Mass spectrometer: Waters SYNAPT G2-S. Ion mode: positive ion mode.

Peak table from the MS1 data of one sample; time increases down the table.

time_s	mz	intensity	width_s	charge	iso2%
117	811.514	1.2e3	11	-	-
117	761.596	1.2e3	11	-	-
117	673.336	1.1e3	14	-	-
118	379.134	6.0e3	12	-	-
118	335.108	4.3e3	17	-	-
118	217.097	1.9e3	9	-	-
118	541.259	1.8e3	40	-	-
118	360.914	1.8e3	12	-	-
118	441.295	1.6e3	22	-	-
118	796.733	1.5e3	20	-	-
118	719.517	1.4e3	5	-	-
118	579.529	1.4e3	6	-	-
119	464.189	8.0e3	5	-	-
119	423.160	6.9e3	11	1	-
119	313.115	3.1e3	6	-	-
119	448.101	2.7e3	6	-	-
119	305.053	1.7e3	4	-	-
119	565.515	1.7e3	53	-	-
119	802.636	1.5e3	36	-	-
119	301.181	1.5e3	25	-	-
119	490.283	1.5e3	5	-	-
119	297.151	1.4e3	8	-	-
119	577.367	1.2e3	9	-	-
119	316.283	1.1e3	10	-	-
119	567.326	1.1e3	24	-	-
119	318.278	1.0e3	9	-	-
119	881.697	9.9e2	6	-	-
120	439.134	7.7e3	7	-	-
120	166.052	3.7e3	5	-	-
120	477.090	2.8e3	5	-	-
120	721.494	2.5e3	10	-	-
120	789.629	2.4e3	26	-	-
120	257.103	2.4e3	5	-	-
120	267.097	2.3e3	5	-	-
120	313.078	2.0e3	11	-	-
120	241.997	1.9e3	4	-	-
120	787.615	1.9e3	40	1	-
120	437.311	1.8e3	30	-	-
120	910.252	1.6e3	10	-	-
120	853.661	1.6e3	11	-	-
120	371.097	1.5e3	16	-	-
120	259.974	1.5e3	4	-	-
120	849.616	1.3e3	8	-	-
120	446.258	1.2e3	6	-	-
120	1057.290	1.2e3	10	-	-
120	868.681	1.2e3	9	-	-
120	365.276	1.2e3	8	-	-
120	659.477	1.0e3	11	-	-
120	809.736	9.6e2	12	-	-
120	400.340	9.5e2	9	-	-
121	155.045	9.1e3	13	-	-
121	179.045	6.3e3	14	-	-
121	381.249	5.7e3	35	-	-
121	245.077	4.7e3	13	-	-
121	184.062	4.0e3	4	-	-
121	521.210	3.2e3	6	-	-
121	125.034	2.2e3	13	-	-
121	151.050	1.8e3	10	-	-
121	780.146	1.8e3	9	-	-
121	637.388	1.3e3	17	-	-
121	699.403	1.3e3	18	-	-
121	381.107	1.3e3	8	-	-
121	270.132	1.3e3	5	-	-
121	402.096	1.1e3	9	-	-
121	664.452	1.1e3	9	-	-
121	327.199	1.1e3	7	-	-
121	1129.310	1.1e3	6	-	-
121	230.186	1.0e3	7	-	-
122	260.052	9.4e3	11	-	-
122	268.089	7.7e3	11	1	-
122	411.066	7.7e3	7	-	-
122	449.022	3.6e3	9	-	-
122	350.932	3.2e3	11	-	-
122	858.253	2.7e3	8	1	-
122	290.158	2.7e3	9	-	-
122	137.107	2.3e3	8	-	-
122	262.068	2.2e3	8	-	-
122	363.140	2.2e3	8	-	-
122	167.045	1.9e3	13	-	-
122	179.070	1.7e3	9	-	-
122	149.107	1.3e3	8	-	-
122	629.311	1.3e3	16	-	-
122	655.377	1.1e3	17	-	-
122	863.630	1.1e3	8	-	-
122	705.128	1.1e3	7	-	-
124	243.087	9.2e3	6	-	-
124	301.058	7.0e3	6	-	-
124	263.102	6.1e3	5	-	-
124	309.178	5.6e3	8	-	-
124	884.272	5.0e3	6	1	-
124	285.084	3.9e3	5	-	-
124	390.138	3.0e3	7	-	-
124	245.092	2.9e3	6	-	-
124	175.078	2.7e3	7	-	-
124	319.114	2.6e3	5	-	-
124	311.122	2.5e3	5	-	-
124	323.193	2.3e3	8	-	-
124	339.013	2.3e3	11	-	-
124	433.049	2.2e3	8	-	-
124	519.197	2.1e3	7	-	-
124	246.093	2.0e3	8	-	-
124	349.078	1.9e3	6	-	-
124	1054.293	1.8e3	9	-	-
124	638.568	1.4e3	20	-	-
124	372.345	1.3e3	16	-	-
124	904.689	1.2e3	8	-	-
124	556.440	1.1e3	12	-	-
124	400.252	1.1e3	8	-	-
125	385.124	8.2e3	7	1	-
125	291.083	6.1e3	6	-	-
125	423.080	3.5e3	7	-	-
125	369.151	3.5e3	6	-	-
125	224.112	3.0e3	11	-	-
125	373.342	1.5e3	5	-	-
125	374.252	1.3e3	5	-	-
125	782.716	1.1e3	14	-	-
126	144.081	7.9e3	5	-	-
126	271.971	7.9e3	7	-	-
126	121.029	7.4e3	6	-	-
126	299.136	5.9e3	4	-	-
126	180.100	5.0e3	25	-	-
126	170.059	4.3e3	7	-	-
126	255.998	3.9e3	5	-	-
126	985.637	1.1e3	5	-	-
127	297.178	8.8e3	4	-	-
127	209.092	8.6e3	5	-	-
127	273.120	7.1e3	4	-	-
127	445.074	6.1e3	4	-	-
127	231.087	5.2e3	5	-	-
127	150.055	4.2e3	8	-	-
127	159.092	2.8e3	9	-	-
127	313.151	2.5e3	4	-	-
127	112.053	1.9e3	4	-	-
128	206.045	8.7e3	7	-	-
129	450.174	8.0e3	4	-	-
129	303.094	6.6e3	3	-	-
129	196.096	5.0e3	8	-	-
129	329.210	4.7e3	4	-	-
129	420.130	4.1e3	5	-	-
129	134.060	3.8e3	10	-	-
129	325.174	3.2e3	8	-	-
129	352.101	3.0e3	10	-	-
129	387.140	3.0e3	5	-	-
129	367.107	2.7e3	13	-	-
129	419.130	2.7e3	5	-	-
130	182.081	9.6e3	4	-	-
130	130.050	9.4e3	4	-	-
130	269.149	9.0e3	4	-	-
130	381.117	8.8e3	4	-	-
130	305.086	8.3e3	4	-	-
130	255.135	8.0e3	4	-	-
130	560.304	7.7e3	4	-	-
130	177.055	7.6e3	5	-	-
130	301.215	7.5e3	4	-	-
130	124.076	7.4e3	7	-	-
130	164.071	7.3e3	5	-	-
130	396.166	7.0e3	4	-	-
130	204.102	5.6e3	7	-	-
130	151.075	5.5e3	4	-	-
130	441.149	5.4e3	6	-	-
130	368.134	5.1e3	4	-	-
130	137.060	5.0e3	5	-	-
130	326.196	4.3e3	6	-	-
130	154.086	4.1e3	8	-	-
130	461.150	3.8e3	13	-	-
130	219.101	3.8e3	4	-	-
130	165.055	3.4e3	4	-	-
130	176.128	2.6e3	5	-	-
130	255.210	2.3e3	7	-	-
130	185.081	2.1e3	12	-	-
131	132.044	6.0e3	7	-	-
131	810.256	3.8e3	6	-	-
132	754.228	9.5e3	7	1	-
132	290.195	7.7e3	7	-	-
132	364.042	7.6e3	4	-	-
132	240.232	7.0e3	16	-	-
132	507.257	4.9e3	6	-	-
132	349.237	4.8e3	6	-	-
132	343.295	4.5e3	16	-	-
132	371.326	3.8e3	15	-	-
132	268.263	3.4e3	17	-	-
132	489.246	3.2e3	5	-	-
132	281.050	2.9e3	13	-	-
132	1055.292	2.5e3	7	1	-
132	455.335	2.5e3	10	-	-
132	922.417	2.3e3	6	-	-
132	327.199	2.1e3	8	-	-
132	429.087	2.0e3	11	-	-
132	307.225	2.0e3	60	-	-
132	638.604	1.9e3	47	-	-
132	754.686	1.8e3	10	-	-
133	153.041	8.1e3	4	-	-
133	348.068	7.8e3	5	-	-
133	346.221	7.5e3	13	-	-
133	268.299	7.4e3	116	1	-
133	388.392	7.0e3	113	1	-
133	509.454	6.9e3	11	1	-
133	906.255	6.9e3	11	-	-
133	822.748	6.4e3	11	1	-
133	694.630	6.2e3	14	-	-
133	577.516	6.0e3	11	1	-
133	271.205	5.9e3	6	-	-
133	808.733	5.7e3	11	1	-
133	340.393	5.5e3	109	-	-
133	358.367	5.5e3	15	-	-
133	640.583	5.2e3	42	-	-
133	320.205	5.0e3	6	-	-
133	696.644	4.5e3	16	-	-
133	848.764	4.4e3	13	1	-
133	149.023	4.2e3	11	-	-
133	692.615	3.7e3	34	-	-
133	579.531	3.6e3	13	1	-
133	824.763	3.5e3	13	-	-
133	327.077	3.3e3	9	-	-
133	792.703	3.0e3	15	1	-
133	132.102	2.7e3	13	-	-
133	766.688	2.7e3	11	-	-
133	603.531	2.7e3	11	-	-
133	374.252	2.6e3	16	-	-
133	419.314	2.5e3	14	-	-
133	870.737	2.4e3	13	-	-
133	504.279	2.4e3	11	-	-
133	288.252	2.4e3	71	-	-
133	876.796	2.3e3	13	-	-
133	561.485	2.2e3	11	-	-
133	306.242	2.2e3	18	-	-
133	311.293	2.1e3	26	-	-
133	605.545	2.1e3	8	-	-
133	862.779	2.0e3	13	-	-
133	910.252	2.0e3	8	-	-
133	413.288	1.9e3	10	-	-
133	296.293	1.9e3	14	-	-
133	316.284	1.8e3	9	-	-
133	374.325	1.8e3	94	-	-
133	425.371	1.7e3	8	-	-
133	898.772	1.6e3	12	-	-
133	860.766	1.5e3	7	-	-
133	432.279	1.4e3	5	-	-
133	878.810	1.3e3	8	-	-
133	346.346	1.3e3	12	-	-
134	668.614	7.9e3	64	1	-
134	326.377	7.3e3	113	-	-
134	261.180	6.2e3	10	-	-
134	197.081	6.1e3	8	-	-
134	820.733	5.2e3	12	1	-
134	373.341	5.0e3	11	1	-
134	563.500	5.0e3	13	1	-
134	521.454	5.0e3	13	1	-
134	197.044	4.7e3	7	-	-
134	796.732	4.4e3	10	1	-
134	836.764	4.1e3	13	1	-
134	369.350	3.9e3	14	-	-
134	575.500	3.8e3	14	-	-
134	810.748	3.7e3	13	1	-
134	284.330	3.6e3	110	-	-
134	782.718	3.6e3	10	-	-
134	850.779	3.4e3	10	1	-
134	287.196	3.3e3	10	-	-
134	417.335	3.2e3	4	-	-
134	469.350	3.1e3	10	-	-
134	411.372	3.1e3	13	-	-
134	768.702	3.0e3	11	-	-
134	667.602	2.8e3	43	-	-
134	491.264	2.6e3	10	-	-
134	363.306	2.6e3	6	-	-
134	283.262	2.5e3	27	-	-
134	425.323	2.4e3	8	-	-
134	297.220	2.3e3	4	-	-
134	874.780	2.3e3	9	-	-
134	416.371	2.1e3	74	-	-
134	507.438	2.1e3	10	-	-
134	992.736	2.1e3	35	-	-
134	1054.294	2.1e3	8	-	-
134	512.411	2.0e3	6	-	-
134	481.423	2.0e3	12	-	-
134	591.531	2.0e3	7	-	-
134	818.719	2.0e3	7	-	-
134	838.777	1.9e3	10	-	-
134	344.314	1.9e3	7	-	-
134	372.239	1.8e3	13	-	-
134	333.080	1.8e3	13	-	-
134	659.477	1.8e3	6	-	-
134	284.294	1.7e3	5	-	-
134	319.196	1.6e3	8	-	-
134	285.242	1.6e3	12	-	-
134	339.288	1.5e3	11	-	-
134	864.266	1.5e3	4	-	-
134	343.311	1.4e3	5	-	-
134	607.562	1.3e3	7	-	-
134	327.289	1.1e3	6	-	-
135	338.341	6.0e3	12	1	-
135	535.469	6.0e3	11	1	-
135	794.718	5.4e3	12	1	-
135	565.516	5.3e3	10	1	-
135	309.178	4.8e3	5	-	-
135	441.319	4.7e3	13	1	-
135	1076.303	4.5e3	13	1	-
135	355.067	4.2e3	13	-	-
135	834.749	4.1e3	10	1	-
135	806.718	4.0e3	13	1	-
135	427.303	3.0e3	10	-	-
135	483.365	2.9e3	9	-	-
135	401.373	2.4e3	6	-	-
135	130.159	2.3e3	23	-	-
135	255.095	2.3e3	7	-	-
135	846.749	2.3e3	10	-	-
135	177.103	2.0e3	6	-	-
135	467.407	2.0e3	6	-	-
135	299.257	1.9e3	8	-	-
135	728.592	1.9e3	6	-	-
135	714.584	1.8e3	7	-	-
135	684.571	1.7e3	10	-	-
135	832.735	1.4e3	7	-	-
135	637.465	1.4e3	5	-	-
135	320.293	1.4e3	13	-	-
135	551.205	1.3e3	4	-	-
135	309.278	1.2e3	7	-	-
136	1059.277	8.0e3	11	1	-
136	766.265	7.5e3	5	1	-
136	495.438	5.1e3	12	1	-
136	313.273	4.8e3	14	-	-
136	538.489	4.7e3	12	-	-
136	547.469	3.9e3	11	1	-
136	780.702	3.9e3	11	1	-
136	212.237	3.6e3	117	-	-
136	299.136	2.9e3	5	-	-
136	346.309	2.7e3	72	-	-
136	964.718	1.9e3	6	-	-
136	519.437	1.5e3	5	-	-
136	542.563	1.4e3	11	-	-
137	272.076	8.2e3	5	-	-
137	178.123	7.3e3	4	-	-
137	164.107	7.0e3	6	-	-
137	778.686	1.5e3	9	-	-
137	332.305	1.4e3	21	-	-
137	318.279	1.4e3	13	-	-
137	167.087	1.4e3	5	-	-
137	408.361	1.1e3	9	-	-
138	235.165	6.9e3	11	-	-
138	438.233	5.4e3	6	1	-
138	303.130	3.8e3	6	-	-
138	273.120	3.6e3	7	-	-
138	394.243	3.2e3	6	-	-
138	312.361	3.0e3	110	-	-
138	316.175	2.3e3	11	-	-
138	312.179	2.2e3	10	-	-
139	298.163	8.5e3	8	-	-
139	357.103	7.6e3	5	-	-
139	178.086	5.5e3	6	-	-
139	385.308	4.5e3	13	1	-
139	375.356	3.6e3	11	1	-
139	181.086	3.5e3	4	-	-
139	429.374	3.3e3	39	-	-
139	171.065	3.3e3	13	-	-
139	276.143	3.3e3	6	-	-
139	641.587	2.7e3	23	-	-
139	255.134	2.5e3	6	-	-
139	194.081	2.3e3	7	-	-
139	181.072	2.1e3	6	-	-
139	242.113	2.0e3	5	-	-
139	693.618	1.9e3	10	-	-
139	316.211	1.7e3	11	-	-
139	196.097	1.6e3	5	-	-
139	154.086	1.6e3	8	-	-
139	130.123	9.9e2	8	-	-
140	666.600	6.1e3	15	-	-
140	257.186	5.9e3	7	-	-
140	403.359	3.3e3	26	-	-
140	379.085	2.6e3	4	-	-
140	461.058	2.5e3	6	-	-
140	695.633	2.4e3	25	-	-
140	326.159	2.2e3	8	-	-
140	215.139	2.2e3	12	-	-
140	414.246	2.2e3	4	-	-
140	272.258	2.2e3	22	-	-
140	403.319	1.8e3	10	-	-
140	400.339	1.7e3	10	-	-
140	837.563	1.3e3	8	-	-
141	159.065	9.6e3	7	-	-
141	198.087	8.8e3	4	-	-
141	246.108	8.6e3	6	-	-
141	132.021	7.8e3	6	-	-
141	272.149	7.7e3	6	-	-
141	344.206	7.0e3	6	-	-
141	490.262	6.8e3	6	-	-
141	206.102	6.8e3	6	-	-
141	246.133	5.9e3	7	-	-
141	486.231	5.8e3	5	-	-
141	253.094	5.5e3	6	-	-
141	872.255	5.4e3	5	1	-
141	278.064	4.4e3	6	-	-
141	327.010	4.4e3	6	-	-
141	367.295	3.8e3	8	-	-
141	233.063	3.7e3	6	-	-
141	224.112	3.6e3	6	-	-
141	327.154	3.5e3	8	-	-
141	475.246	3.3e3	6	-	-
141	318.190	3.3e3	7	-	-
141	637.354	3.3e3	7	-	-
141	245.074	3.2e3	5	-	-
